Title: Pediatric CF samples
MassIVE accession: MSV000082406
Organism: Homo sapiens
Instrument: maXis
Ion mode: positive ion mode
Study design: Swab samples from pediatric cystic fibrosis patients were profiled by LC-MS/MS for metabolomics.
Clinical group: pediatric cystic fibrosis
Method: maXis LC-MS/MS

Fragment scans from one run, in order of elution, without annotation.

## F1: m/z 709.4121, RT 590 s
709.411|100
184.074|15
707.401|11
707.488|11
653.354|9
297.026|7
365.132|6
579.287|4
654.363|4
707.159|3
706.513|3
706.472|3
315.040|3
597.287|3
655.357|3
237.182|3
437.231|3
185.077|3
219.139|3
706.974|3
599.420|3
291.230|2

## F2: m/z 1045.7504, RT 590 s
1045.749|100
233.173|70
1042.777|35
175.131|27
1043.754|24
117.090|23
270.707|22
1043.255|19
328.744|16
157.120|15
299.725|14
795.548|13
1043.690|13
349.258|13
291.214|13
380.781|12
447.288|12
790.643|12
159.136|11
87.043|11
387.802|11
733.561|11

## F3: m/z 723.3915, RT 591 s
723.392|100
621.323|34
599.421|26
667.324|20
721.394|17
721.516|13
164.006|13
721.491|13
593.330|11
720.553|10
622.345|10
719.444|10
133.085|10
291.224|10
719.481|9
337.102|9
227.123|8
721.594|8
411.355|8
217.199|8
211.138|8
252.171|8

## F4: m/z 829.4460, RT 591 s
829.445|100
827.467|13
407.208|12
825.603|11
827.600|10
827.557|9
239.172|9
826.606|8
483.379|7
184.071|7
826.539|6
825.555|6
755.377|6
365.142|5
277.206|5
115.077|5
424.356|5
773.374|5
443.090|5
615.353|5
811.414|5
825.501|5

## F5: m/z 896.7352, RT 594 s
283.262|100
896.742|20
175.130|8
117.089|7
551.351|7
315.296|6
265.190|6
426.799|6
466.841|6
135.079|6
201.163|6
285.276|6
796.585|5
415.333|5
234.187|5
409.262|5
575.431|5
284.267|5
775.521|5
893.473|5
449.333|4
416.815|4

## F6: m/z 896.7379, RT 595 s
283.260|100
896.732|29
284.265|19
437.031|9
894.557|8
349.262|8
365.144|8
893.502|7
892.610|7
183.208|7
115.077|6
621.433|6
893.687|6
99.076|6
371.013|6
125.135|6
419.023|6
239.151|6
515.367|6
893.581|5
483.350|5
508.406|5

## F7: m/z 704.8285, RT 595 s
184.074|100
175.132|58
447.296|50
511.400|48
702.512|44
227.126|44
115.074|40
401.216|38
213.113|36
273.188|34
701.512|31
505.328|30
186.121|30
383.207|30
389.244|28
177.119|23
365.142|23
135.102|23
621.411|22
680.457|22
159.137|21
679.448|21

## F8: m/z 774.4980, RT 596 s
367.065|100
321.059|36
771.532|30
339.072|27
772.016|25
349.056|25
184.072|24
772.524|20
451.189|19
249.075|18
423.130|18
377.125|17
581.341|17
175.131|16
368.074|16
423.200|15
553.253|14
452.197|13
535.251|12
461.169|12
359.187|12
479.262|12

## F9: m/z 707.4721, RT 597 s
184.072|100
707.472|90
365.138|20
533.390|13
705.506|13
563.374|13
467.313|12
505.336|11
413.289|9
397.270|9
705.441|9
181.121|8
315.202|8
554.384|8
496.333|8
704.550|7
295.224|7
384.214|7
311.289|6
380.759|6
705.921|6
205.118|6

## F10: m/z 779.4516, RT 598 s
779.456|100
117.091|17
233.174|16
175.133|13
777.434|11
776.457|10
115.073|9
777.537|7
176.129|6
705.373|6
184.071|6
309.231|5
776.572|5
337.106|5
157.122|5
777.492|5
116.078|5
775.452|5
445.274|5
349.254|4
291.214|4
209.103|4

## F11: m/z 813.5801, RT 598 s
175.132|100
233.171|67
117.091|60
811.596|42
349.257|41
505.333|40
389.249|38
810.594|35
331.228|34
809.702|31
595.281|31
447.297|29
563.374|28
407.297|28
465.361|28
99.078|24
273.184|24
157.121|23
291.212|22
302.202|22
539.207|21
283.263|21

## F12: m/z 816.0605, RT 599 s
816.060|100
813.630|53
175.132|29
157.120|24
621.415|23
813.084|23
215.148|22
233.173|21
447.289|20
505.334|19
244.165|17
273.187|16
622.420|15
331.221|14
117.092|14
679.445|14
814.082|13
291.214|13
389.253|12
796.548|12
737.506|10
563.367|10

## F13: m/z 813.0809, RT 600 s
175.132|100
117.090|78
233.172|78
186.123|65
291.215|45
244.165|40
813.079|40
215.144|36
157.121|36
389.252|34
679.461|31
505.333|30
273.183|29
447.290|26
563.376|26
810.604|26
621.419|26
811.105|24
115.075|23
407.301|22
302.205|19
349.257|18

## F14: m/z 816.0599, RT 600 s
816.060|100
813.575|40
813.636|33
175.132|28
186.125|27
813.081|26
215.145|25
563.376|25
233.172|25
117.090|19
814.087|18
389.256|17
447.287|17
244.162|17
273.184|16
157.120|15
302.206|15
505.336|15
621.418|13
115.075|12
680.460|10
679.460|10

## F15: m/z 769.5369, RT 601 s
769.538|100
203.127|62
417.249|53
175.136|50
766.547|47
767.547|47
599.431|44
233.176|40
87.044|39
258.159|39
765.480|37
204.131|35
283.266|34
115.074|34
475.278|31
765.571|30
215.163|30
766.494|29
766.446|28
497.202|27
767.650|26
259.166|24

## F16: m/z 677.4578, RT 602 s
677.461|100
365.132|80
337.101|36
489.351|32
675.462|30
675.509|17
674.506|16
227.124|16
199.169|12
505.348|11
393.186|11
249.114|10
211.095|10
421.219|10
545.378|9
335.314|9
490.370|9
467.363|9
113.061|9
249.152|9
109.099|9
149.099|9

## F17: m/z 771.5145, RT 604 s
769.607|100
769.564|39
581.330|32
87.042|20
769.038|19
769.456|19
271.260|17
628.521|17
768.552|16
244.166|15
184.077|15
438.308|14
675.519|14
768.590|14
525.272|13
389.258|13
609.342|12
469.228|12
471.266|11
621.416|11
504.243|11
591.378|11

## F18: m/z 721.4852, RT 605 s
721.487|100
283.267|9
533.378|8
211.094|7
437.214|6
719.491|5
284.266|4
719.535|3
512.402|3
177.164|3
228.129|3
135.119|3
718.558|3
177.120|3
227.123|3
309.255|2
399.229|2
310.241|2
438.286|2
111.118|2
214.136|2
323.244|2

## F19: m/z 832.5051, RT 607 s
537.265|100
639.337|82
309.275|64
481.203|52
538.270|38
640.340|29
435.200|27
335.146|20
425.069|18
830.612|18
279.085|17
321.031|17
829.641|17
351.071|16
407.056|14
367.026|14
407.139|14
511.284|13
641.343|13
423.088|13
437.213|13
409.215|12

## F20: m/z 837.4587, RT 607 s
837.459|100
835.479|17
309.277|15
781.404|8
782.404|3
310.285|3
835.703|3
538.269|2
279.083|2
834.695|2
145.100|2
227.127|2
725.346|2
311.289|1
429.377|1
482.218|1
640.336|1
133.084|1
834.482|1
507.365|1
157.125|1
751.467|1

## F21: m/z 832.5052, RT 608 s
309.277|100
537.271|98
639.338|89
379.140|31
538.270|31
335.148|30
435.198|30
640.340|29
310.282|28
323.005|27
481.210|26
409.223|25
367.030|21
381.158|21
829.574|20
303.011|16
539.273|15
509.214|15
482.206|14
407.127|13
453.135|13
184.074|11

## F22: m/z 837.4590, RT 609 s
837.459|100
835.482|13
309.278|11
781.394|4
310.278|3
782.401|3
835.712|2
834.699|2
538.269|2
835.575|2
311.283|2
437.205|1
133.087|1
435.205|1
708.333|1
725.354|1
257.217|1
835.361|1
640.330|1
779.415|1
783.391|1
160.135|1

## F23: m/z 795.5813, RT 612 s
157.120|100
175.132|81
233.176|79
203.127|77
793.609|50
780.622|49
215.161|47
115.076|45
349.253|44
261.170|42
445.290|38
793.534|36
618.572|35
117.091|35
287.190|34
365.131|34
396.269|34
793.470|32
533.346|28
309.277|27
479.407|27
584.413|27

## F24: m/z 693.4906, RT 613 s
693.494|100
691.479|16
409.219|15
505.380|12
533.392|6
690.494|6
379.272|6
690.466|5
117.091|5
249.108|5
357.269|5
190.055|5
534.374|5
133.098|4
439.266|4
349.204|4
177.164|4
512.413|3
171.105|3
355.141|3
211.097|3
342.305|3

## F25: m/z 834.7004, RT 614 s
309.279|100
834.708|39
310.283|38
831.586|33
537.267|18
291.226|16
311.290|14
549.430|14
175.136|12
295.007|11
157.121|11
370.011|11
538.279|10
265.220|10
565.252|9
453.148|9
309.202|9
832.665|8
79.045|8
379.244|8
639.338|8
830.651|8

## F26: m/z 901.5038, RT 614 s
901.502|100
635.332|11
899.660|8
845.454|6
283.268|6
899.610|5
899.567|4
284.266|4
261.145|3
134.096|3
291.229|3
636.348|3
471.321|3
365.137|3
617.483|3
816.057|3
899.741|2
564.184|2
897.758|2
122.069|2
517.272|2
837.605|2

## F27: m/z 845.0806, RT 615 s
845.078|100
842.600|51
175.134|39
215.145|29
244.164|29
737.498|28
186.122|27
447.298|26
117.090|25
842.129|24
302.209|23
157.121|22
313.196|21
841.598|21
841.654|19
505.328|18
233.175|17
273.188|16
621.422|16
563.371|15
291.214|15
371.243|15

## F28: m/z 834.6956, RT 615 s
309.279|100
834.701|29
310.285|19
537.267|17
233.169|15
639.345|10
311.291|10
832.570|10
831.607|9
735.392|8
175.131|8
801.039|8
781.399|7
175.098|7
157.104|7
549.434|6
353.305|6
312.289|6
159.062|6
251.188|6
235.183|5
291.210|5

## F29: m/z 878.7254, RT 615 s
309.278|100
878.721|40
563.193|24
310.279|23
451.056|23
376.996|23
507.123|21
619.257|17
874.674|13
183.215|11
439.363|11
844.566|10
433.053|10
876.625|10
377.996|10
431.311|9
311.288|9
564.183|8
876.582|8
808.565|8
309.238|8
327.249|7

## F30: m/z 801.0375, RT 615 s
798.566|100
801.044|73
797.581|56
797.640|54
355.029|38
365.133|36
618.578|36
780.632|31
799.046|31
619.584|26
229.151|24
186.128|21
534.333|21
149.134|20
258.168|19
622.528|18
476.298|18
246.105|18
359.203|17
600.571|17
798.662|17
175.149|17

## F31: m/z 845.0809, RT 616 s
845.086|100
842.605|50
175.133|30
447.287|23
389.251|23
843.109|23
244.167|20
737.500|19
679.458|18
302.204|17
842.096|17
186.123|16
233.175|16
273.187|14
331.226|14
505.329|13
215.146|13
621.420|12
117.091|11
563.376|11
291.216|11
795.540|10

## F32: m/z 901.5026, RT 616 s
901.504|100
283.261|8
199.166|4
899.662|4
897.676|4
845.452|4
898.634|3
898.665|3
284.266|3
635.339|3
899.578|3
899.505|3
636.351|3
508.127|3
402.299|3
391.075|2
193.180|2
437.078|2
309.274|2
451.073|2
525.848|2
479.300|2

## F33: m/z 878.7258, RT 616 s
309.278|100
878.719|44
845.093|25
310.279|24
507.126|22
451.060|20
117.089|16
875.670|13
376.982|13
311.283|12
874.654|12
844.584|12
845.583|12
233.173|11
563.184|11
809.586|11
876.659|10
489.111|10
394.999|10
177.116|10
875.608|9
675.333|8

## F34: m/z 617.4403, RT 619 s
617.438|100
333.167|52
615.419|27
615.479|13
359.195|12
251.126|12
359.223|11
265.146|10
614.452|10
195.093|10
289.290|10
345.205|9
209.081|9
313.310|9
217.079|9
389.240|9
133.081|8
135.118|8
262.224|8
177.086|8
165.101|8
207.075|8

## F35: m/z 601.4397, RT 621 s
317.175|100
319.189|38
599.469|26
318.176|23
320.180|16
346.205|13
261.114|12
365.142|10
598.422|9
251.118|8
89.059|8
541.417|8
152.113|8
491.327|8
239.163|7
259.177|7
317.133|7
435.298|7
203.115|7
270.191|7
288.210|6
337.103|6

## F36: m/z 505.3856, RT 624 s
505.383|100
503.361|6
198.150|3
460.380|3
339.334|3
283.220|3
365.134|3
503.401|3
469.166|2
485.331|2
355.269|2
502.424|2
387.365|2

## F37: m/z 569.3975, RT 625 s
563.365|100
383.327|97
447.285|76
384.327|67
157.103|56
516.347|47
554.400|46
415.320|44
117.093|42
567.454|42
175.136|40
291.221|40
380.245|39
505.342|39
467.323|38
389.245|35
525.856|35
207.150|34
496.319|33
152.121|33
277.181|32
506.347|31

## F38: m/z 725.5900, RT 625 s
725.588|100
723.544|17
505.325|10
397.385|8
175.130|8
357.209|7
530.504|7
284.261|6
262.249|6
721.621|6
429.297|6
469.337|6
261.226|6
722.402|6
345.198|6
339.298|5
588.620|5
601.424|5
723.503|5
437.282|5
669.430|5
235.130|5

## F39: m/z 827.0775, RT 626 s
824.599|100
827.077|91
824.672|80
203.127|74
233.173|74
117.094|74
509.404|46
175.134|44
407.302|41
823.518|38
286.216|37
157.120|37
417.241|36
309.278|32
87.049|31
389.283|31
510.409|29
313.726|28
823.681|26
279.226|26
811.560|26
217.178|25

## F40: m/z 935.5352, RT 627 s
935.533|100
933.704|9
931.647|9
263.199|8
880.489|8
933.510|8
213.133|7
931.694|7
306.249|7
263.122|7
305.248|7
932.677|6
333.239|6
412.030|6
262.229|6
268.136|6
275.205|5
321.236|5
525.189|5
172.063|5
214.148|5
263.156|5

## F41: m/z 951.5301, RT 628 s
951.527|100
949.594|15
948.636|13
949.716|10
949.543|9
947.608|9
948.737|7
365.136|7
238.156|7
947.565|6
948.792|6
170.969|6
228.160|6
339.189|6
559.323|6
173.112|6
242.898|6
637.493|6
117.089|5
255.126|5
678.596|5
930.629|5

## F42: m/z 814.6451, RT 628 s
814.646|100
678.595|20
811.578|19
810.591|14
199.170|13
812.660|11
184.071|11
284.262|10
811.667|10
157.118|9
233.171|9
175.134|9
236.157|9
261.167|8
349.187|7
276.228|7
621.416|7
302.841|7
433.280|7
315.275|6
179.145|6
227.169|6

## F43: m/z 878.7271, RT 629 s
309.277|100
310.280|49
878.724|46
844.574|21
845.580|13
845.081|11
293.214|9
874.665|8
876.584|7
875.693|7
239.142|7
874.104|7
846.100|6
309.210|6
187.141|6
184.216|6
719.513|6
135.103|5
337.096|5
162.999|5
801.041|5
193.126|5

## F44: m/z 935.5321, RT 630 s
935.531|100
525.156|10
395.017|9
469.091|8
767.417|6
933.662|6
413.024|5
239.157|4
526.164|4
524.159|4
307.265|4
932.620|4
309.274|4
253.204|4
412.010|4
482.331|4
105.035|4
427.351|4
349.013|3
467.095|3
160.143|3
549.320|3

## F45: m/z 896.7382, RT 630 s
283.260|100
896.738|42
284.264|25
175.129|19
133.086|15
157.123|10
894.639|9
291.215|8
893.532|8
117.090|8
415.341|7
271.262|7
319.177|7
397.765|7
894.595|7
583.435|7
894.517|7
307.264|6
892.628|6
191.142|6
115.077|6
176.115|6

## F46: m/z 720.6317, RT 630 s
283.263|100
720.635|38
117.089|32
284.267|31
175.133|28
717.485|17
157.121|13
718.499|12
251.183|11
515.355|10
273.182|10
679.452|9
291.216|9
701.482|8
236.168|8
283.307|7
323.252|7
267.219|7
411.358|7
414.839|7
213.152|7
135.102|7

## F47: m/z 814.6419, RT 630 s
814.644|100
811.605|20
117.090|16
812.619|13
678.596|11
285.268|11
283.263|10
175.132|10
173.115|9
812.533|9
787.540|8
157.123|8
293.206|8
652.595|8
151.072|7
155.101|7
184.070|7
153.089|7
310.223|7
395.372|7
265.151|6
242.217|6

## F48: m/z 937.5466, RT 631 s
937.547|100
935.534|34
413.032|3
469.103|2
283.263|2
395.023|2
767.418|2
470.105|2
881.492|2
933.753|1
680.449|1
935.675|1

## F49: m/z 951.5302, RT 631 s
951.528|100
949.544|6
948.682|6
552.300|4
882.661|4
521.351|3
122.070|3
947.528|3
947.669|3
848.441|3
652.337|3
753.402|3
163.112|3
479.206|3
817.522|3
949.639|3
805.499|3
494.122|3
176.975|3
645.481|3
693.448|3
683.828|2

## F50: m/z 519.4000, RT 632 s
235.128|100
519.395|27
233.120|16
236.129|12
517.391|8
234.165|5
262.181|5
261.145|4
437.226|4

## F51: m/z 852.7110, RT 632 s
283.260|100
852.712|35
284.264|19
849.699|8
157.121|8
133.084|6
239.234|6
99.081|6
487.388|5
327.203|5
285.270|4
183.210|4
199.160|4

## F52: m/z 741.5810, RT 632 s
741.579|100
739.553|17
117.092|9
139.073|9
93.071|6
176.144|6
413.267|6
347.379|6
123.038|6
505.383|6
738.548|6
113.041|5
175.072|5
183.097|5
738.619|5
483.418|5
278.227|5
737.935|5
125.056|5
231.196|5
727.486|5
183.136|5

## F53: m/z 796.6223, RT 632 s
227.199|100
311.293|47
228.204|17
793.565|16
793.620|15
727.479|13
197.161|12
794.537|11
383.206|10
262.256|10
561.422|9
337.102|9
501.339|9
158.959|9
527.360|9
152.021|8
523.390|8
155.110|8
227.129|8
533.245|8
255.240|8
629.438|8

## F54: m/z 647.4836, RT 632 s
645.463|100
647.477|91
337.107|54
391.245|22
283.256|20
644.462|16
229.140|16
227.200|13
355.276|13
319.196|12
297.266|12
109.104|11
505.387|11
206.205|11
263.233|11
321.243|11
125.101|10
227.123|10
345.198|9
503.300|9
241.222|9
303.193|9

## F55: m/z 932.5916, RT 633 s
413.032|100
469.093|59
525.161|49
395.021|45
393.010|26
467.081|25
581.223|22
523.140|18
711.360|18
579.204|17
655.294|17
526.167|17
411.014|16
470.100|15
414.036|14
841.486|13
396.019|12
169.125|11
712.361|10
599.233|9
842.492|8
709.340|8

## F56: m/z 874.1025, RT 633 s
874.105|100
871.626|67
233.174|44
175.133|30
244.163|26
447.298|25
871.129|24
621.418|23
679.465|23
157.123|21
505.327|21
291.218|19
872.127|19
215.145|17
389.246|17
737.491|13
564.386|12
273.183|12
117.090|11
234.176|11
503.330|11
795.539|11

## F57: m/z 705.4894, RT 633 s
705.489|100
365.135|66
184.072|35
702.493|33
311.290|32
703.503|24
309.282|20
421.241|19
82.073|17
223.129|15
533.426|12
702.442|12
185.077|12
395.360|12
578.436|12
518.400|11
335.256|11
93.085|10
355.252|10
151.120|10
544.393|10
245.160|10

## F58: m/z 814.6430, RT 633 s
814.643|100
233.169|25
811.588|24
812.639|18
199.163|18
810.591|16
283.262|14
634.588|13
811.696|12
157.119|12
812.567|12
337.108|11
184.075|10
439.273|9
158.967|9
163.107|9
435.324|8
533.318|8
811.498|8
133.085|8
398.369|8
213.165|8

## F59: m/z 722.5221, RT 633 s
283.261|100
720.635|46
175.131|23
117.091|22
233.176|18
284.265|16
199.170|13
563.384|11
291.221|11
389.251|10
621.421|9
97.066|9
505.328|9
719.608|9
719.526|8
225.145|8
720.551|8
309.228|8
349.254|7
411.371|7
186.120|6
255.150|6

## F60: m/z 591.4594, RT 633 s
307.185|100
589.445|44
308.191|32
589.408|21
319.189|13
588.428|10
306.166|9
447.305|9
588.546|8
253.208|8
505.325|7
121.092|7
367.109|7
161.132|7
383.367|7
396.367|6
249.152|6
305.164|6
553.493|6
574.876|6
192.077|6
501.398|6

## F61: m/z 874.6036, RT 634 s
874.605|100
871.123|75
871.627|73
872.127|51
157.122|41
505.336|41
872.615|39
233.175|37
447.295|37
186.124|35
621.413|34
563.383|33
175.131|32
291.215|31
737.502|31
873.103|27
273.185|25
215.144|24
244.164|24
389.253|22
679.461|22
292.216|20

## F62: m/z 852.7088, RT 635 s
283.260|100
852.710|22
284.264|18
327.283|6
850.624|6
133.097|6
233.177|6
850.713|6
284.180|6
191.174|5
369.229|5
307.151|4
850.579|4
177.117|4

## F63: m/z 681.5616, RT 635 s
681.562|100
365.132|96
337.105|32
366.139|17
199.162|14
679.497|12
151.111|9
185.132|9
679.552|8
411.359|7
136.092|7
285.266|7
397.269|7
283.266|7
401.227|7
678.480|7
133.102|7
678.606|6
369.239|6
235.090|6
312.302|6
679.447|6
